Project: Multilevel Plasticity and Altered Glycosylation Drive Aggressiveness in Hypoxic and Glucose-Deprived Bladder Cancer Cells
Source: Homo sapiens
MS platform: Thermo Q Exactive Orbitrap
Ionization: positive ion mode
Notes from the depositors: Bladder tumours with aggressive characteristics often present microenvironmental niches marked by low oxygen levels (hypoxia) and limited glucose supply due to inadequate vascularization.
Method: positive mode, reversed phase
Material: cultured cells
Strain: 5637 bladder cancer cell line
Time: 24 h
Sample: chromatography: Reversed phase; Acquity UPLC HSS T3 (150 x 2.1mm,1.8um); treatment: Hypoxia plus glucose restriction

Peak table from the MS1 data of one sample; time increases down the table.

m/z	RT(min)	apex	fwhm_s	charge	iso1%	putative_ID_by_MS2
130.0500	1.30	8.4e5	5	-	-
136.0757	1.30	6.6e5	5	-	-
123.0442	1.30	5.7e5	45	-	-
165.0546	1.30	5.2e5	4	-	-
174.0342	1.30	4.8e5	4	-	-
125.0963	1.30	4.5e5	369	-	-
148.9770	1.37	3.2e6	14	-	-
79.0219	1.41	5.6e6	81	1	2
128.1072	1.41	1.5e6	369	-	-
236.1128	1.41	6.6e5	133	-	-
132.1020	1.45	7.3e6	8	1	7
86.0971	1.45	1.2e6	12	1	7
130.0081	1.48	1.0e6	238	-	-
163.1229	1.48	7.7e5	42	1	13
131.9744	1.67	1.7e6	247	-	-
171.9929	1.71	2.7e6	129	-	-
166.0863	1.73	9.1e6	4	1	9	C9H12NO2+
120.0810	1.73	8.4e6	5	1	8
103.0547	1.73	3.7e5	4	-	-
195.1227	1.80	3.5e5	10	-	-
148.9771	1.84	1.6e6	8	-	-
99.0142	1.86	4.1e5	22	-	-
232.1543	1.88	4.9e5	5	-	-
113.9640	1.95	2.0e7	77	-	-
153.9933	1.95	6.5e5	22	-	-
298.0967	1.97	9.1e6	5	1	11	5'-methylthioadenosine, C11H15N5O3S [M+H]+
136.0618	1.97	7.9e5	8	-	-
110.5222	1.97	3.6e5	11	-	-
84.0814	1.99	4.8e6	54	-	-
89.5074	1.99	4.2e6	38	-	-
188.0707	1.99	1.5e6	4	-	-
205.0971	1.99	1.2e6	4	-	-
200.0473	2.01	1.1e8	5	1	10
154.0418	2.01	2.8e7	5	1	8	C8H9ClN+
118.0654	2.01	2.0e6	5	-	-	C8H8N+
150.0372	2.03	2.4e6	83	-	-
242.0109	2.03	5.7e5	4	-	-
167.1067	2.05	6.7e5	30	1	12
225.1096	2.09	3.6e5	21	-	-
174.1853	2.11	1.1e6	12	1	12
198.0009	2.11	4.0e5	218	-	-
89.5073	2.15	3.9e6	13	-	-
99.0141	2.17	4.3e5	15	-	-
154.9902	2.20	1.1e7	30	-	-
143.0396	2.20	9.3e6	38	-	-
130.1592	2.20	5.0e6	23	1	8
102.1282	2.20	3.5e6	87	-	-
125.9864	2.22	7.3e6	57	-	-
223.1539	2.22	9.6e5	6	-	-
143.9968	2.22	8.7e5	439	-	-
163.0390	2.26	5.5e6	308	-	-
183.1016	2.30	1.1e6	20	-	-
122.0966	2.32	4.7e6	30	1	9
217.1071	2.32	8.7e5	4	-	-
109.0227	2.34	4.6e5	19	-	-
215.1253	2.38	1.0e6	8	-	-
193.1436	2.38	4.2e5	9	-	-
114.9644	2.42	5.5e5	322	-	-
211.1328	2.42	3.7e5	11	-	-
99.0142	2.51	4.7e5	18	-	-
240.1805	2.53	9.8e5	8	1	8
123.1171	2.55	8.7e5	11	1	10
81.5213	2.57	3.5e6	69	-	-
107.0860	2.57	4.9e5	65	-	-
110.5221	2.59	6.3e5	40	-	-
99.0142	2.63	4.6e5	16	-	-
153.0910	2.70	4.0e5	46	-	-
89.5073	2.72	4.5e6	13	-	-
84.0814	2.72	4.4e6	35	-	-
211.1329	2.72	6.5e5	16	1	14
109.0228	2.74	5.0e5	35	-	-
90.0089	2.74	3.5e5	5	-	-
116.1073	2.82	7.0e5	19	-	-
81.5212	2.84	3.6e6	12	-	-
143.0489	2.84	1.1e6	9	-	-
113.9640	2.86	2.1e7	55	-	-
165.0910	2.86	2.4e6	9	1	12	C10H13O2+
111.9687	2.86	1.7e6	314	-	-
267.0538	2.86	5.7e5	9	1	12
131.5413	2.86	4.6e5	10	-	-
122.5361	2.86	4.0e5	8	-	-
147.0804	2.86	3.6e5	10	-	-
308.0802	2.86	3.4e5	9	-	-
251.1851	2.90	1.8e6	8	1	13
273.1670	2.90	6.4e5	8	-	-
84.0814	2.92	4.6e6	20	-	-
99.0141	2.92	4.5e5	9	-	-
218.2114	2.95	8.6e5	5	-	-
114.9673	3.05	5.5e5	311	-	-
81.5212	3.11	3.9e6	16	-	-
217.1071	3.15	5.7e5	6	-	-
179.9903	3.15	4.1e5	216	-	-
284.0578	3.15	3.8e5	5	-	-
91.0281	3.18	3.5e5	130	-	-
89.5074	3.20	5.1e6	9	-	-
216.1959	3.22	1.3e6	6	-	-
97.5149	3.26	5.6e5	273	-	-
163.1328	3.26	3.8e5	11	-	-
113.9663	3.28	3.9e5	5	-	-
143.0396	3.30	1.3e7	188	1	5
219.9483	3.30	5.7e5	210	-	-
203.9760	3.30	4.2e5	188	-	-
247.9432	3.34	1.3e6	218	-	-
89.5074	3.36	5.2e6	10	-	-
90.0090	3.36	3.6e5	13	-	-
79.0219	3.41	3.4e6	98	-	-
89.0716	3.41	2.0e6	377	-	-
207.1591	3.41	4.3e5	6	-	-
259.0164	3.43	4.5e5	6	-	-
81.5212	3.53	4.3e6	10	-	-
89.5073	3.55	5.1e6	10	-	-
130.1228	3.59	5.6e5	9	-	-
171.1492	3.61	8.1e5	19	1	10
81.5213	3.64	4.3e6	16	-	-
89.5074	3.66	5.5e6	13	-	-
99.0142	3.66	5.1e5	50	-	-
287.8886	3.68	6.8e5	235	-	-
84.0814	3.78	4.8e6	43	-	-
90.0090	3.80	3.7e5	12	-	-
90.5265	3.82	4.7e6	145	-	-
246.2427	3.88	6.9e5	6	-	-
113.9640	3.91	2.0e7	165	-	-
244.2059	3.97	1.6e6	7	1	19
158.0029	4.01	6.2e5	241	-	-
286.8918	4.01	4.0e5	228	-	-
231.9709	4.03	6.7e5	200	-	-
89.5073	4.05	5.2e6	4	-	-
89.5074	4.11	5.5e6	19	-	-
79.0219	4.16	3.0e6	152	-	-
259.8938	4.16	3.5e5	226	-	-
90.0090	4.20	3.6e5	17	-	-
199.9753	4.22	6.0e5	301	-	-
110.5221	4.24	9.6e5	101	-	-
89.5073	4.36	5.4e6	9	-	-
81.5213	4.36	4.3e6	17	-	-
151.1118	4.36	3.5e5	244	-	-
144.1383	4.38	9.6e5	9	-	-
226.1801	4.38	8.0e5	6	-	-
244.1907	4.38	4.8e5	6	-	-
155.9906	4.47	4.8e5	267	-	-
216.1594	4.49	4.8e5	7	-	-
81.5213	4.51	4.5e6	10	-	-
212.0198	4.53	2.2e6	7	1	8
230.8899	4.55	3.9e5	248	-	-
73.5326	4.59	5.7e5	361	-	-
169.1224	4.59	4.0e5	21	-	-
173.1649	4.61	5.0e5	9	-	-
98.5126	4.65	7.6e6	338	-	-
112.9672	4.65	3.6e6	416	1	4
109.0228	4.67	7.8e5	130	-	-
180.9898	4.74	8.4e5	263	-	-
111.0808	4.74	5.6e5	339	-	-
154.9902	4.76	2.1e7	285	-	-
182.9852	4.78	1.2e7	299	-	-
123.0406	4.78	3.6e6	385	1	14
151.0353	4.78	2.1e6	395	-	-
152.9949	4.78	1.4e6	277	-	-
312.9427	4.78	6.9e5	270	-	-
328.9150	4.78	4.8e5	248	-	-
88.5097	4.78	4.6e5	275	-	-
90.0090	4.78	4.0e5	26	-	-
110.0204	4.80	1.2e7	290	-	-
274.2739	4.80	5.7e6	7	1	18
81.5213	4.80	4.8e6	12	-	-
125.9864	4.82	1.0e7	364	-	-
89.5074	4.82	5.8e6	40	-	-
271.9163	4.82	1.8e6	310	-	-
82.5378	4.82	1.3e6	432	-	-
84.9603	4.82	1.0e6	425	-	-
110.5221	4.84	1.1e6	44	-	-
230.2479	4.84	9.3e5	9	1	15
318.3002	4.86	2.0e6	9	1	21
183.9887	4.86	6.2e5	272	-	-
99.0142	4.86	5.2e5	105	-	-
300.9203	4.86	4.7e5	183	-	-
136.0123	4.90	3.7e5	12	-	-
362.3263	4.90	3.6e5	7	-	-
511.4720	4.94	4.6e5	21	1	47
497.4563	4.94	3.8e5	7	1	31
81.5213	5.03	4.8e6	7	-	-
98.0141	5.03	1.4e6	428	-	-
145.0352	5.05	1.2e6	230	-	-
89.0089	5.05	1.1e6	374	-	-
97.9693	5.05	4.1e5	270	-	-
82.0229	5.05	3.6e5	340	-	-
89.5076	5.07	5.4e6	5	-	-
90.5265	5.07	5.3e6	276	-	-
138.9953	5.07	1.1e6	290	-	-
155.9935	5.07	9.2e5	277	-	-
126.9898	5.07	3.8e5	369	-	-
301.1409	5.15	7.7e5	204	-	-
158.1540	5.17	1.3e6	9	1	9
110.5221	5.19	9.6e5	6	-	-
192.1383	5.21	6.4e6	7	1	13	C12H18NO+
440.2772	5.23	3.9e6	7	1	19	LPC 12:0, C20H42NO7P [M+H]+
268.1151	5.23	1.3e6	7	2	30
260.1290	5.23	9.6e5	7	-	-
239.6158	5.23	5.9e5	9	-	-
228.1959	5.27	7.1e5	14	1	13
250.1777	5.27	3.9e5	15	-	-
